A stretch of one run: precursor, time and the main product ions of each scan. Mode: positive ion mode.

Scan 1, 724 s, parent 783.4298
| MZ | I(rel) |
| ----- | ----- |
| 270.985 | 11 |
| 273.179 | 9 |
| 288.996 | 3 |
| 329.026 | 5 |
| 555.219 | 100 |
| 556.222 | 24 |
| 783.426 | 46 |

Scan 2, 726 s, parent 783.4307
| MZ | I(rel) |
| ----- | ----- |
| 87.046 | 2 |
| 270.985 | 12 |
| 273.179 | 10 |
| 288.996 | 2 |
| 329.026 | 5 |
| 555.219 | 100 |
| 555.326 | 2 |
| 556.222 | 24 |
| 557.220 | 3 |
| 783.426 | 44 |

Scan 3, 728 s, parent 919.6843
| MZ | I(rel) |
| ----- | ----- |
| 57.948 | 1 |
| 113.949 | 1 |
| 152.843 | 1 |
| 203.951 | 1 |
| 205.930 | 1 |
| 216.172 | 1 |
| 279.141 | 1 |
| 283.262 | 3 |
| 351.291 | 1 |
| 396.381 | 1 |
| 653.660 | 1 |
| 661.535 | 1 |
| 781.687 | 1 |
| 807.435 | 1 |
| 919.681 | 100 |

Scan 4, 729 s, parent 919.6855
| MZ | I(rel) |
| ----- | ----- |
| 54.992 | 1 |
| 72.031 | 1 |
| 82.063 | 1 |
| 248.921 | 1 |
| 283.263 | 2 |
| 307.262 | 1 |
| 328.169 | 1 |
| 360.978 | 1 |
| 391.737 | 1 |
| 536.854 | 1 |
| 919.681 | 100 |

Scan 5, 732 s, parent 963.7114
| MZ | I(rel) |
| ----- | ----- |
| 52.952 | 1 |
| 60.927 | 1 |
| 63.002 | 1 |
| 107.077 | 5 |
| 127.156 | 2 |
| 162.847 | 1 |
| 172.814 | 1 |
| 281.146 | 1 |
| 311.291 | 2 |
| 363.446 | 1 |
| 378.930 | 2 |
| 419.665 | 2 |
| 437.303 | 1 |
| 556.238 | 2 |
| 592.722 | 1 |
| 705.809 | 1 |
| 716.553 | 2 |
| 722.223 | 1 |
| 963.708 | 100 |

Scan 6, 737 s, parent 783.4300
| MZ | I(rel) |
| ----- | ----- |
| 87.046 | 2 |
| 270.985 | 11 |
| 273.179 | 9 |
| 288.995 | 2 |
| 329.027 | 5 |
| 555.219 | 100 |
| 555.294 | 2 |
| 555.326 | 2 |
| 556.222 | 21 |
| 783.426 | 45 |

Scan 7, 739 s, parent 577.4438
| MZ | I(rel) |
| ----- | ----- |
| 325.161 | 19 |
| 326.164 | 3 |
| 405.223 | 1 |
| 577.442 | 100 |

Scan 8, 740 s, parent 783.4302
| MZ | I(rel) |
| ----- | ----- |
| 270.985 | 11 |
| 273.179 | 9 |
| 329.026 | 5 |
| 555.219 | 100 |
| 556.222 | 23 |
| 783.427 | 46 |

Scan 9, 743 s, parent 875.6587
| MZ | I(rel) |
| ----- | ----- |
| 62.887 | 1 |
| 72.999 | 1 |
| 122.016 | 1 |
| 122.991 | 1 |
| 182.841 | 1 |
| 283.260 | 1 |
| 307.262 | 1 |
| 322.875 | 1 |
| 549.486 | 1 |
| 582.929 | 1 |
| 631.516 | 1 |
| 875.653 | 100 |

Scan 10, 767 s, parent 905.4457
| MZ | I(rel) |
| ----- | ----- |
| 67.024 | 5 |
| 69.915 | 2 |
| 143.106 | 3 |
| 178.176 | 2 |
| 270.984 | 25 |
| 276.115 | 2 |
| 288.994 | 4 |
| 321.180 | 17 |
| 329.026 | 20 |
| 347.195 | 22 |
| 376.823 | 2 |
| 381.316 | 3 |
| 398.067 | 2 |
| 457.838 | 2 |
| 501.277 | 3 |
| 603.219 | 100 |
| 629.233 | 50 |
| 884.246 | 2 |
| 905.443 | 41 |

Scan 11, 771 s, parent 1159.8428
| MZ | I(rel) |
| ----- | ----- |
| 57.913 | 4 |
| 77.049 | 4 |
| 107.897 | 4 |
| 128.870 | 4 |
| 172.928 | 5 |
| 258.718 | 4 |
| 400.830 | 5 |
| 423.007 | 4 |
| 648.265 | 4 |
| 777.976 | 4 |
| 973.951 | 5 |
| 1014.951 | 4 |
| 1025.990 | 4 |
| 1159.835 | 100 |

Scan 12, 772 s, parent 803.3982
| MZ | I(rel) |
| ----- | ----- |
| 63.909 | 4 |
| 209.004 | 2 |
| 270.985 | 22 |
| 273.178 | 10 |
| 288.995 | 5 |
| 293.148 | 12 |
| 329.027 | 11 |
| 473.247 | 3 |
| 555.218 | 100 |
| 556.219 | 4 |
| 575.187 | 94 |
| 576.195 | 6 |
| 803.394 | 82 |

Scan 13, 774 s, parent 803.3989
| MZ | I(rel) |
| ----- | ----- |
| 63.909 | 4 |
| 230.991 | 3 |
| 270.985 | 27 |
| 273.179 | 12 |
| 288.996 | 3 |
| 293.148 | 13 |
| 327.187 | 3 |
| 329.026 | 15 |
| 527.185 | 2 |
| 555.218 | 100 |
| 556.219 | 4 |
| 575.187 | 92 |
| 576.184 | 5 |
| 803.394 | 78 |

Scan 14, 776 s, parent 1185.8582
| MZ | I(rel) |
| ----- | ----- |
| 72.061 | 3 |
| 124.067 | 2 |
| 131.870 | 5 |
| 216.131 | 3 |
| 275.140 | 3 |
| 355.267 | 3 |
| 368.179 | 3 |
| 385.338 | 3 |
| 387.901 | 3 |
| 533.489 | 3 |
| 897.400 | 3 |
| 1016.751 | 3 |
| 1185.850 | 100 |

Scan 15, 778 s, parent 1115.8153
| MZ | I(rel) |
| ----- | ----- |
| 94.120 | 2 |
| 123.977 | 5 |
| 124.089 | 4 |
| 128.034 | 2 |
| 216.989 | 2 |
| 244.972 | 4 |
| 300.692 | 2 |
| 320.747 | 2 |
| 385.077 | 2 |
| 414.019 | 2 |
| 420.219 | 2 |
| 440.788 | 3 |
| 477.182 | 2 |
| 610.372 | 2 |
| 663.244 | 2 |
| 678.604 | 3 |
| 712.805 | 2 |
| 716.976 | 2 |
| 823.804 | 2 |
| 891.832 | 4 |
| 1096.021 | 3 |
| 1115.809 | 100 |

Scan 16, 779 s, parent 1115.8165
| MZ | I(rel) |
| ----- | ----- |
| 102.928 | 2 |
| 123.978 | 5 |
| 124.090 | 4 |
| 127.123 | 2 |
| 151.023 | 2 |
| 152.027 | 2 |
| 182.842 | 2 |
| 289.968 | 3 |
| 369.208 | 2 |
| 391.368 | 2 |
| 391.658 | 2 |
| 402.844 | 2 |
| 582.206 | 2 |
| 878.054 | 2 |
| 1079.957 | 2 |
| 1098.565 | 2 |
| 1111.343 | 2 |
| 1115.810 | 100 |

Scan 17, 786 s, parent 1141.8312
| MZ | I(rel) |
| ----- | ----- |
| 55.907 | 1 |
| 89.113 | 1 |
| 92.953 | 1 |
| 94.861 | 1 |
| 110.976 | 1 |
| 119.025 | 1 |
| 126.868 | 4 |
| 126.979 | 6 |
| 127.090 | 2 |
| 149.180 | 2 |
| 164.117 | 1 |
| 173.919 | 1 |
| 218.057 | 2 |
| 266.727 | 2 |
| 273.013 | 1 |
| 347.150 | 1 |
| 372.314 | 1 |
| 426.656 | 1 |
| 547.078 | 2 |
| 947.922 | 2 |
| 968.128 | 2 |
| 1069.777 | 1 |
| 1141.824 | 100 |

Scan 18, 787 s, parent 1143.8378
| MZ | I(rel) |
| ----- | ----- |
| 56.969 | 2 |
| 59.079 | 3 |
| 63.979 | 4 |
| 96.013 | 3 |
| 114.917 | 3 |
| 119.882 | 3 |
| 126.980 | 4 |
| 128.071 | 3 |
| 181.059 | 3 |
| 243.260 | 5 |
| 274.236 | 3 |
| 334.764 | 4 |
| 486.553 | 3 |
| 545.618 | 3 |
| 639.569 | 3 |
| 737.488 | 3 |
| 747.940 | 3 |
| 854.720 | 3 |
| 903.433 | 5 |
| 1042.782 | 4 |
| 1143.831 | 100 |

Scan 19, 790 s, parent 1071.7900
| MZ | I(rel) |
| ----- | ----- |
| 57.994 | 1 |
| 79.881 | 1 |
| 108.002 | 1 |
| 112.122 | 1 |
| 118.974 | 1 |
| 119.085 | 5 |
| 150.842 | 1 |
| 160.833 | 1 |
| 324.931 | 1 |
| 338.995 | 1 |
| 361.798 | 1 |
| 388.738 | 1 |
| 639.183 | 1 |
| 679.195 | 1 |
| 737.538 | 1 |
| 772.950 | 1 |
| 910.173 | 1 |
| 1071.784 | 100 |

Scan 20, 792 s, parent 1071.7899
| MZ | I(rel) |
| ----- | ----- |
| 54.031 | 1 |
| 57.988 | 1 |
| 60.978 | 1 |
| 62.984 | 1 |
| 81.990 | 1 |
| 87.053 | 1 |
| 119.085 | 4 |
| 299.370 | 1 |
| 346.931 | 1 |
| 363.018 | 1 |
| 447.060 | 1 |
| 474.454 | 1 |
| 577.137 | 1 |
| 585.665 | 1 |
| 591.435 | 1 |
| 705.365 | 1 |
| 746.589 | 1 |
| 851.587 | 1 |
| 1002.971 | 1 |
| 1009.430 | 1 |
| 1071.785 | 100 |

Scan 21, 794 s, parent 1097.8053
| MZ | I(rel) |
| ----- | ----- |
| 53.038 | 2 |
| 78.102 | 1 |
| 111.971 | 1 |
| 121.976 | 4 |
| 122.087 | 5 |
| 142.971 | 1 |
| 158.956 | 1 |
| 160.008 | 1 |
| 193.025 | 1 |
| 199.206 | 1 |
| 257.908 | 1 |
| 283.340 | 1 |
| 291.285 | 2 |
| 316.041 | 1 |
| 318.714 | 1 |
| 323.891 | 1 |
| 354.931 | 1 |
| 404.480 | 1 |
| 411.323 | 1 |
| 461.956 | 1 |
| 509.963 | 1 |
| 612.677 | 1 |
| 641.139 | 1 |
| 734.274 | 1 |
| 838.507 | 1 |
| 935.604 | 1 |
| 1035.174 | 1 |
| 1097.800 | 100 |

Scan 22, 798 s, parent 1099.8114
| MZ | I(rel) |
| ----- | ----- |
| 52.994 | 1 |
| 75.076 | 2 |
| 92.933 | 2 |
| 122.090 | 11 |
| 126.110 | 2 |
| 128.102 | 2 |
| 131.827 | 2 |
| 196.838 | 2 |
| 275.965 | 2 |
| 327.875 | 2 |
| 352.104 | 2 |
| 560.816 | 2 |
| 571.612 | 2 |
| 809.547 | 2 |
| 1097.789 | 2 |
| 1099.807 | 100 |

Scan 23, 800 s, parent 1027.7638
| MZ | I(rel) |
| ----- | ----- |
| 69.941 | 1 |
| 88.958 | 1 |
| 108.132 | 1 |
| 119.122 | 1 |
| 202.944 | 1 |
| 244.179 | 1 |
| 262.317 | 1 |
| 288.697 | 1 |
| 307.284 | 1 |
| 399.401 | 1 |
| 444.147 | 1 |
| 505.221 | 1 |
| 569.701 | 1 |
| 724.817 | 1 |
| 773.208 | 1 |
| 774.293 | 1 |
| 876.762 | 1 |
| 1027.758 | 100 |

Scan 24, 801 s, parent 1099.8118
| MZ | I(rel) |
| ----- | ----- |
| 87.914 | 4 |
| 110.853 | 4 |
| 128.167 | 4 |
| 149.194 | 4 |
| 185.026 | 6 |
| 209.977 | 4 |
| 270.716 | 5 |
| 345.915 | 4 |
| 413.484 | 4 |
| 487.971 | 5 |
| 626.964 | 4 |
| 657.438 | 4 |
| 745.375 | 4 |
| 793.686 | 4 |
| 891.470 | 4 |
| 1099.805 | 100 |

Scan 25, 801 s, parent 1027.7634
| MZ | I(rel) |
| ----- | ----- |
| 80.022 | 1 |
| 115.127 | 1 |
| 127.158 | 1 |
| 134.981 | 1 |
| 173.223 | 1 |
| 217.005 | 1 |
| 304.832 | 1 |
| 359.346 | 1 |
| 375.238 | 1 |
| 424.134 | 1 |
| 442.996 | 1 |
| 493.787 | 1 |
| 1027.759 | 100 |

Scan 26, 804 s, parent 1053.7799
| MZ | I(rel) |
| ----- | ----- |
| 57.999 | 1 |
| 68.888 | 1 |
| 74.979 | 1 |
| 117.085 | 4 |
| 158.051 | 1 |
| 273.907 | 1 |
| 542.815 | 1 |
| 545.217 | 1 |
| 596.394 | 1 |
| 757.273 | 2 |
| 851.910 | 2 |
| 924.830 | 2 |
| 976.377 | 2 |
| 1053.772 | 100 |

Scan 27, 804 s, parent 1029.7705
| MZ | I(rel) |
| ----- | ----- |
| 97.991 | 4 |
| 114.041 | 5 |
| 125.986 | 5 |
| 127.063 | 3 |
| 139.999 | 4 |
| 144.088 | 4 |
| 146.811 | 4 |
| 185.026 | 4 |
| 185.890 | 4 |
| 236.252 | 4 |
| 407.966 | 4 |
| 594.744 | 4 |
| 802.174 | 7 |
| 880.854 | 4 |
| 1029.766 | 100 |

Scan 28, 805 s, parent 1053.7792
| MZ | I(rel) |
| ----- | ----- |
| 68.102 | 1 |
| 81.101 | 1 |
| 117.085 | 5 |
| 123.056 | 1 |
| 161.968 | 1 |
| 165.801 | 1 |
| 182.234 | 1 |
| 196.008 | 1 |
| 276.265 | 1 |
| 415.013 | 1 |
| 477.150 | 1 |
| 493.122 | 1 |
| 504.242 | 1 |
| 864.094 | 1 |
| 910.755 | 1 |
| 1053.775 | 100 |

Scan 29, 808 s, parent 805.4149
| MZ | I(rel) |
| ----- | ----- |
| 71.072 | 2 |
| 82.091 | 2 |
| 88.884 | 2 |
| 120.833 | 2 |
| 193.828 | 2 |
| 230.994 | 4 |
| 270.985 | 27 |
| 273.179 | 11 |
| 288.199 | 2 |
| 288.997 | 4 |
| 295.163 | 13 |
| 329.027 | 14 |
| 330.934 | 2 |
| 435.128 | 2 |
| 462.542 | 2 |
| 482.747 | 3 |
| 508.255 | 2 |
| 555.219 | 100 |
| 577.203 | 100 |
| 765.194 | 2 |
| 805.412 | 83 |

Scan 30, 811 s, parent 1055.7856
| MZ | I(rel) |
| ----- | ----- |
| 106.125 | 2 |
| 115.956 | 1 |
| 120.861 | 2 |
| 147.045 | 1 |
| 183.881 | 1 |
| 184.822 | 2 |
| 211.038 | 1 |
| 215.981 | 1 |
| 234.851 | 1 |
| 254.719 | 1 |
| 307.874 | 1 |
| 309.797 | 1 |
| 351.672 | 1 |
| 385.872 | 1 |
| 387.942 | 1 |
| 394.733 | 1 |
| 458.788 | 1 |
| 630.136 | 2 |
| 820.413 | 2 |
| 833.742 | 2 |
| 859.517 | 2 |
| 1004.547 | 2 |
| 1055.781 | 100 |

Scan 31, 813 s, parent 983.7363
| MZ | I(rel) |
| ----- | ----- |
| 63.913 | 1 |
| 68.988 | 1 |
| 110.964 | 1 |
| 126.872 | 1 |
| 127.121 | 1 |
| 136.858 | 1 |
| 144.143 | 1 |
| 259.853 | 1 |
| 260.753 | 1 |
| 314.757 | 1 |
| 411.108 | 1 |
| 415.158 | 1 |
| 455.963 | 1 |
| 693.580 | 1 |
| 883.560 | 1 |
| 983.732 | 100 |

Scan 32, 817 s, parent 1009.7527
| MZ | I(rel) |
| ----- | ----- |
| 104.092 | 1 |
| 140.857 | 1 |
| 161.977 | 1 |
| 210.964 | 1 |
| 213.070 | 1 |
| 273.327 | 1 |
| 324.140 | 1 |
| 556.424 | 1 |
| 574.122 | 1 |
| 776.712 | 1 |
| 878.305 | 1 |
| 924.160 | 1 |
| 1009.748 | 100 |

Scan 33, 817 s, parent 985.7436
| MZ | I(rel) |
| ----- | ----- |
| 51.974 | 2 |
| 83.070 | 2 |
| 127.093 | 2 |
| 148.819 | 2 |
| 207.021 | 2 |
| 217.090 | 2 |
| 218.777 | 2 |
| 227.920 | 2 |
| 248.152 | 2 |
| 271.845 | 2 |
| 289.905 | 2 |
| 308.778 | 2 |
| 392.991 | 2 |
| 484.340 | 2 |
| 549.405 | 2 |
| 603.902 | 2 |
| 613.419 | 2 |
| 676.213 | 2 |
| 791.055 | 2 |
| 815.843 | 2 |
| 866.603 | 2 |
| 985.739 | 100 |

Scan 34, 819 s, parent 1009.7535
| MZ | I(rel) |
| ----- | ----- |
| 96.013 | 1 |
| 171.142 | 1 |
| 175.157 | 1 |
| 185.037 | 1 |
| 196.230 | 1 |
| 262.973 | 1 |
| 312.714 | 1 |
| 317.151 | 1 |
| 364.968 | 1 |
| 370.858 | 1 |
| 585.245 | 1 |
| 712.854 | 1 |
| 862.449 | 1 |
| 867.867 | 1 |
| 903.243 | 1 |
| 981.054 | 1 |
| 1009.747 | 100 |

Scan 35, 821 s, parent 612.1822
| MZ | I(rel) |
| ----- | ----- |
| 91.057 | 55 |
| 114.073 | 17 |
| 149.044 | 13 |
| 167.055 | 38 |
| 169.051 | 8 |
| 221.084 | 11 |
| 239.094 | 64 |
| 240.095 | 21 |
| 241.091 | 32 |
| 268.978 | 13 |
| 270.975 | 9 |
| 285.009 | 30 |
| 286.009 | 12 |
| 287.010 | 20 |
| 299.061 | 44 |
| 300.061 | 21 |
| 301.059 | 42 |
| 303.019 | 18 |
| 304.019 | 8 |
| 305.018 | 14 |
| 346.974 | 7 |
| 355.069 | 55 |
| 356.070 | 33 |
| 357.067 | 100 |
| 373.079 | 11 |
| 375.077 | 18 |
| 417.031 | 8 |
| 420.991 | 26 |

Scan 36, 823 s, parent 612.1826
| MZ | I(rel) |
| ----- | ----- |
| 91.057 | 39 |
| 114.072 | 10 |
| 149.043 | 7 |
| 167.055 | 23 |
| 169.051 | 6 |
| 221.084 | 7 |
| 239.094 | 56 |
| 240.095 | 17 |
| 241.090 | 27 |
| 268.977 | 11 |
| 270.973 | 7 |
| 285.009 | 19 |
| 287.005 | 12 |
| 288.985 | 8 |
| 299.060 | 40 |
| 300.061 | 18 |
| 301.058 | 27 |
| 303.018 | 9 |
| 304.019 | 6 |
| 305.013 | 9 |
| 344.973 | 7 |
| 355.069 | 56 |
| 356.069 | 36 |
| 357.066 | 100 |
| 373.076 | 15 |
| 375.076 | 15 |
| 417.030 | 9 |
| 420.989 | 21 |

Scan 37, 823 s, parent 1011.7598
| MZ | I(rel) |
| ----- | ----- |
| 158.928 | 1 |
| 1011.755 | 100 |

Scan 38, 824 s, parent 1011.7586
| MZ | I(rel) |
| ----- | ----- |
| 1010.751 | 100 |
| 1010.936 | 3 |
| 1011.013 | 3 |
| 1011.753 | 43 |
| 1012.036 | 2 |

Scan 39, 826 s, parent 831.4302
| MZ | I(rel) |
| ----- | ----- |
| 67.024 | 3 |
| 230.994 | 2 |
| 270.985 | 23 |
| 273.179 | 10 |
| 288.996 | 4 |
| 321.179 | 12 |
| 322.184 | 2 |
| 329.026 | 11 |
| 555.219 | 100 |
| 556.222 | 27 |
| 557.218 | 3 |
| 603.219 | 66 |
| 604.221 | 21 |
| 605.221 | 3 |
| 831.426 | 70 |

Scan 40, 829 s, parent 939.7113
| MZ | I(rel) |
| ----- | ----- |
| 69.961 | 1 |
| 74.105 | 1 |
| 116.992 | 1 |
| 125.877 | 1 |
| 173.928 | 1 |
| 255.042 | 1 |
| 524.044 | 1 |
| 584.552 | 1 |
| 672.148 | 1 |
| 939.707 | 100 |

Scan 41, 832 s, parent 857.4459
| MZ | I(rel) |
| ----- | ----- |
| 270.985 | 13 |
| 273.180 | 5 |
| 288.995 | 3 |
| 329.027 | 7 |
| 347.194 | 11 |
| 555.218 | 100 |
| 556.222 | 8 |
| 629.234 | 21 |
| 857.441 | 44 |

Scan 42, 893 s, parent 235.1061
| MZ | I(rel) |
| ----- | ----- |
| 55.077 | 1 |
| 109.064 | 1 |
| 111.053 | 18 |
| 115.036 | 2 |
| 135.081 | 1 |
| 147.080 | 2 |
| 147.116 | 1 |
| 149.096 | 2 |
| 151.038 | 47 |
| 151.074 | 2 |
| 161.096 | 2 |
| 171.117 | 1 |
| 175.075 | 2 |
| 175.111 | 3 |
| 179.069 | 1 |
| 179.107 | 3 |
| 179.991 | 1 |
| 188.959 | 3 |
| 189.090 | 4 |
| 189.127 | 4 |
| 191.104 | 2 |
| 193.085 | 2 |
| 207.054 | 5 |
| 207.100 | 3 |
| 217.085 | 3 |
| 217.119 | 4 |
| 229.988 | 1 |
| 235.105 | 100 |

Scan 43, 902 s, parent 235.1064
| MZ | I(rel) |
| ----- | ----- |
| 111.053 | 17 |
| 135.081 | 1 |
| 147.080 | 1 |
| 151.039 | 49 |
| 151.076 | 2 |
| 161.095 | 1 |
| 161.132 | 1 |
| 175.075 | 3 |
| 175.111 | 3 |
| 179.106 | 3 |
| 189.090 | 2 |
| 189.127 | 2 |
| 193.085 | 1 |
| 193.122 | 2 |
| 203.107 | 1 |
| 207.101 | 1 |
| 207.138 | 2 |
| 217.085 | 3 |
| 217.121 | 4 |
| 217.158 | 2 |
| 235.105 | 100 |

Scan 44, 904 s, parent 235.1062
| MZ | I(rel) |
| ----- | ----- |
| 111.053 | 16 |
| 121.101 | 1 |
| 133.101 | 1 |
| 147.081 | 1 |
| 147.117 | 2 |
| 149.098 | 2 |
| 151.039 | 42 |
| 151.076 | 2 |
| 161.097 | 2 |
| 163.112 | 1 |
| 165.090 | 1 |
| 175.074 | 4 |
| 175.112 | 3 |
| 179.070 | 1 |
| 179.106 | 4 |
| 189.091 | 2 |
| 189.127 | 4 |
| 189.163 | 2 |
| 193.086 | 2 |
| 193.123 | 3 |
| 207.101 | 3 |
| 217.086 | 3 |
| 217.122 | 5 |
| 217.159 | 1 |
| 235.107 | 100 |

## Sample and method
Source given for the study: environmental samples
Instrument: LTQ Orbitrap Elite
Study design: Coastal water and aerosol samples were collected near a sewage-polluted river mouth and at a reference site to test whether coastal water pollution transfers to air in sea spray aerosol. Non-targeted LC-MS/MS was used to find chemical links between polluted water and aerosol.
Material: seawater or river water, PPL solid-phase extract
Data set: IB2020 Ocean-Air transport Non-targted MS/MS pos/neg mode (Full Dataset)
